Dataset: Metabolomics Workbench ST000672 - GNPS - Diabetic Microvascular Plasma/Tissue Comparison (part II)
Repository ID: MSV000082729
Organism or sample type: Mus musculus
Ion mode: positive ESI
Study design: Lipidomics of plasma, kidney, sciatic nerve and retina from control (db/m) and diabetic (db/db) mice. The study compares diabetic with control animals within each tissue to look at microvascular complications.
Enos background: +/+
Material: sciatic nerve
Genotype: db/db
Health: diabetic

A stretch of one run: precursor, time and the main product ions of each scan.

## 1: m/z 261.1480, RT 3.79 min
M/Z	Intensity (%)
98.9766	100
99.9792	33
139.9994	22
141.0384	11
158.9964	37
159.0367	36
160.0035	17
160.0398	12
200.0147	17
201.0696	13

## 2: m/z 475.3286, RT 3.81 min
M/Z	Intensity (%)
215.1317	6
258.1840	100
475.3221	21

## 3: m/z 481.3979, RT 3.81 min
M/Z	Intensity (%)
59.0691	6
88.1149	38
89.1137	20
95.0855	4
142.0846	8
256.9970	13
327.2869	100
340.2863	12
340.3039	8
351.1844	8
380.2278	4
423.2334	17

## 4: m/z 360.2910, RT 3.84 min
M/Z	Intensity (%)
77.0402	6
79.0522	7
88.1190	4
91.0525	4
105.0348	19
119.0817	6
133.0958	7
154.9294	7
163.0753	100
214.9515	12
256.9991	6
342.2071	6
343.0887	5
343.1523	41
343.2562	5

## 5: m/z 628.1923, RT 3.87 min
M/Z	Intensity (%)
207.0366	13
221.0838	4
223.0612	37
238.1639	10
267.0010	25
281.0481	17
341.0121	14
355.0719	77
371.0962	100
414.2809	9
429.0923	18
445.1229	17
628.1954	76

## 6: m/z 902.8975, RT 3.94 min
M/Z	Intensity (%)
767.2874	5
768.2903	5
807.3148	4
885.3649	51
886.3679	100

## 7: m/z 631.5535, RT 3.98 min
M/Z	Intensity (%)
102.1284	9
527.3160	4
531.4525	3
532.4200	2
532.4324	2
532.4425	2
571.3982	20
631.5478	100

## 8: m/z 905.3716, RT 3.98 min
M/Z	Intensity (%)
770.2986	4
885.3675	12
886.3692	12
887.3689	9
888.3748	100

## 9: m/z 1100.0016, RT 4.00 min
M/Z	Intensity (%)
767.2927	5
885.3627	99
886.3711	25
887.3669	9
888.3681	5
888.3916	4
889.3834	6
903.4097	5
904.8749	4
907.3481	100
908.3521	28
1100.0031	11

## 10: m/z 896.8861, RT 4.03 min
M/Z	Intensity (%)
807.2984	5
885.3633	100
886.3623	32
887.3779	9
888.3810	5
891.3647	96
892.3735	24

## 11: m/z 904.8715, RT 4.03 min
M/Z	Intensity (%)
769.2892	8
809.3236	6
885.3641	31
886.3659	13
887.3701	100
888.3725	69
904.8620	7

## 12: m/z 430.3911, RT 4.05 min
M/Z	Intensity (%)
88.1157	2
102.1294	1
156.1382	3
174.1485	11
228.1361	1
297.2809	10
297.3028	1
395.3495	1
395.3638	1
412.3602	3
413.3553	1
430.3896	100

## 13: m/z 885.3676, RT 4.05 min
M/Z	Intensity (%)
119.0857	1
571.1620	1
611.1885	1
649.2088	5
689.2397	6
729.2701	2
767.2867	14
807.3173	11
882.5350	1
885.3636	100

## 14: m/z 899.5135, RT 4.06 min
M/Z	Intensity (%)
890.3641	7
891.3696	100
892.3721	21
893.3965	4

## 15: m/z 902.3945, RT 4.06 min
M/Z	Intensity (%)
649.2078	6
689.2391	7
767.2847	14
807.3170	12
885.3633	100
886.3633	29
887.3201	6
902.3906	12

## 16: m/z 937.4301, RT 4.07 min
M/Z	Intensity (%)
885.3619	100
886.3767	19
902.3829	16
937.4337	6

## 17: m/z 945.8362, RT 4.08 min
M/Z	Intensity (%)
59.0629	8
689.2404	5
885.3541	18
885.3874	7
886.3654	52
887.3542	11
887.3813	16
888.3719	5
902.3774	4
904.4045	7
904.8380	12
905.3647	10
905.8605	7
907.3445	100
907.4082	6
908.3377	29
908.3804	5

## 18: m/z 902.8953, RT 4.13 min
M/Z	Intensity (%)
767.2872	7
768.2917	6
807.3190	5
808.3226	5
885.3651	61
886.3678	100

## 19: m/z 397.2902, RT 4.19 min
M/Z	Intensity (%)
88.1082	4
155.0317	12
159.1195	4
173.0448	21
216.9464	1
257.2274	3
285.1699	26
310.1796	3
336.9619	3
338.9832	5
353.0324	3
355.2210	2
379.3469	9
397.2928	100

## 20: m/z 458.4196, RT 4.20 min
M/Z	Intensity (%)
59.0645	5
88.1127	35
155.0276	7
173.0408	8
286.1736	15
315.1812	5
397.2815	6
398.2971	99
400.3872	4
416.3099	4
417.2867	4
441.3704	5
458.4148	100

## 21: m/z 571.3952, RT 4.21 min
M/Z	Intensity (%)
181.0883	1
301.1418	1
413.2650	22
467.2325	4
511.2056	2
511.2534	1
571.3949	100

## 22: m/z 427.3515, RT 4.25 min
M/Z	Intensity (%)
88.1123	2
100.1135	1
133.0952	1
157.1024	1
171.1152	1
173.1339	1
185.1118	2
199.1530	1
255.1982	2
257.1855	1
262.9734	2
267.2109	1
275.2014	1
289.9342	1
307.1842	1
323.0306	1
367.3395	1
369.2094	1
382.3591	1
391.3349	4
397.0402	1
409.3456	18
410.2011	2
410.3978	2
427.3579	100

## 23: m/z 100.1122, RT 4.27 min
M/Z	Intensity (%)
53.0439	4
55.0579	91
83.0866	87
100.1136	100

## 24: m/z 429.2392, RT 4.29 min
M/Z	Intensity (%)
59.0626	1
88.1160	3
102.1315	1
137.0919	1
175.1213	1
213.1676	1
220.9663	1
262.8812	1
272.1541	1
369.3959	1
383.3243	3
393.3607	1
411.3471	1
412.2263	1
429.2399	100

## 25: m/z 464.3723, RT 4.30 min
M/Z	Intensity (%)
74.0990	100
88.1141	9
149.0214	6
184.0718	12
310.3015	4
321.1584	9
341.0195	5
343.0192	9
381.2110	5
406.2128	5
417.3271	7
423.3238	23
431.0762	9
446.3631	7
447.1144	22

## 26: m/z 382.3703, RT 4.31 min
M/Z	Intensity (%)
59.0628	1
62.0611	4
81.0717	3
84.0792	1
88.1096	2
97.1029	3
102.1305	3
112.1110	1
127.0886	1
217.9651	1
281.1158	1
308.2926	10
324.2227	2
365.3451	10
365.3756	2
382.3738	100

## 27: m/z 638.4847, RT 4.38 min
M/Z	Intensity (%)
184.0761	6
562.4113	5
562.4398	4
580.4308	100
597.4097	27
602.3367	10

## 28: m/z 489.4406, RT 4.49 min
M/Z	Intensity (%)
81.0757	1
99.0930	2
123.1199	2
175.0866	1
204.9783	6
234.1931	1
255.1073	1
273.1188	2
317.1070	11
350.3015	8
360.2089	2
377.1360	1
406.1949	1
416.3518	21
429.2450	3
471.2050	3
472.3240	7
472.3638	3
489.4412	100

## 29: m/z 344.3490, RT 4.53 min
M/Z	Intensity (%)
98.9837	11
174.9902	9
215.0277	9
251.0008	15
327.0064	30
327.0773	100
327.1861	5
327.2045	4
344.3488	72

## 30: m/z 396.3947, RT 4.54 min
M/Z	Intensity (%)
59.0635	72
88.1164	4
135.0808	5
336.1477	8
338.3313	6
379.2344	7
396.3901	100

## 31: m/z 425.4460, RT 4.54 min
M/Z	Intensity (%)
59.0594	5
88.1138	100
102.1268	5
133.0869	7
239.1497	23
338.2061	22
407.3236	9
408.3369	6
425.4504	81

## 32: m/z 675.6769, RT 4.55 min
M/Z	Intensity (%)
111.1127	7
125.0007	7
184.0734	100
185.0763	38
186.0760	14
186.0893	4
338.3440	80
577.5247	35
616.1807	12
675.6812	22

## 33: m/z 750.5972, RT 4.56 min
M/Z	Intensity (%)
184.0736	8
413.2627	100
503.1813	4
690.3411	5
750.5967	29

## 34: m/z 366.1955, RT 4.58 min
M/Z	Intensity (%)
88.1136	38
201.0467	8
279.0913	100
348.9818	5
366.1996	46

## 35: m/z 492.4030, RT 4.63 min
M/Z	Intensity (%)
102.1293	100
363.1716	5
451.3467	7
475.2954	11
492.4046	82

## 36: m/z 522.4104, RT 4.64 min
M/Z	Intensity (%)
86.0969	5
115.1372	6
132.1394	100
184.0728	16

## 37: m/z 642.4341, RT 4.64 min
M/Z	Intensity (%)
105.0719	6
151.1497	3
177.1614	2
239.2349	9
385.2937	34
487.3149	11
487.3389	25
505.3423	42
505.3564	11
505.3973	6
601.4346	13
607.4729	9
624.3313	5
625.3855	12
625.4186	23
642.4311	100

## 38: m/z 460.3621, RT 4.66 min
M/Z	Intensity (%)
149.1359	7
159.0628	20
383.3133	57
383.3351	9
460.3615	100

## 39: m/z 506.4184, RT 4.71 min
M/Z	Intensity (%)
88.1143	79
123.1150	13
366.3419	6
367.3452	14
432.3820	8
433.3819	51
504.8731	7
504.9134	4
506.4191	100

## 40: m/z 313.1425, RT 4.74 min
M/Z	Intensity (%)
91.0554	78
149.0225	100
205.0768	6
205.0890	23
205.1100	11
295.2230	14
296.1889	14
313.1391	9

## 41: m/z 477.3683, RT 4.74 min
M/Z	Intensity (%)
59.0637	30
87.0905	3
459.3864	10
460.3428	10
477.3697	100

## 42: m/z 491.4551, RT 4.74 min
M/Z	Intensity (%)
59.0635	1
83.0889	2
100.1129	20
101.1146	11
123.1181	3
352.3227	4
390.3789	2
391.3073	1
418.3685	12
491.4571	100

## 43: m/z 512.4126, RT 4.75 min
M/Z	Intensity (%)
88.1158	5
133.0867	11
177.1156	2
327.2048	33
495.4071	6
512.4154	100

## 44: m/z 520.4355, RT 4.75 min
M/Z	Intensity (%)
60.0849	5
81.0829	4
88.1156	10
102.1277	63
184.0654	11
264.2645	15
414.2650	16
485.3741	20
520.4419	100

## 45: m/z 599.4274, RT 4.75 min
M/Z	Intensity (%)
263.2326	1
441.2904	3
503.4459	6
505.4680	2
599.4263	100

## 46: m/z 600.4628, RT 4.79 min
M/Z	Intensity (%)
86.0958	1
89.0635	1
133.0857	3
177.1059	1
210.1239	3
265.1599	1
355.0805	2
413.2606	2
415.2491	16
497.3589	1
505.1544	2
506.4750	3
541.3801	4
557.3643	1
582.4150	2
583.4329	2
598.5721	2
600.4574	100

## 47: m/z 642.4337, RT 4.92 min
M/Z	Intensity (%)
105.0707	13
385.2899	7
505.3476	6
519.3286	4
625.4052	100
642.4337	48

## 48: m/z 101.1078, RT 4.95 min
M/Z	Intensity (%)
55.0548	9
55.0606	14
56.0613	16
56.0686	3
59.0629	24
59.0710	3
60.0518	6
84.0901	27
101.1090	100

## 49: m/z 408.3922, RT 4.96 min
M/Z	Intensity (%)
149.0231	100
167.0331	10
279.1600	12
391.2841	58
391.3669	5
408.3943	46

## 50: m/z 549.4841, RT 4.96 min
M/Z	Intensity (%)
160.9938	7
317.1049	33
317.1248	5
377.1315	4
489.2526	77
549.4918	100

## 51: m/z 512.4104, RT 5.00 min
M/Z	Intensity (%)
59.0672	2
89.0618	9
133.0818	7
177.1038	4
327.1980	26
327.2202	7
495.3886	13
512.4147	100
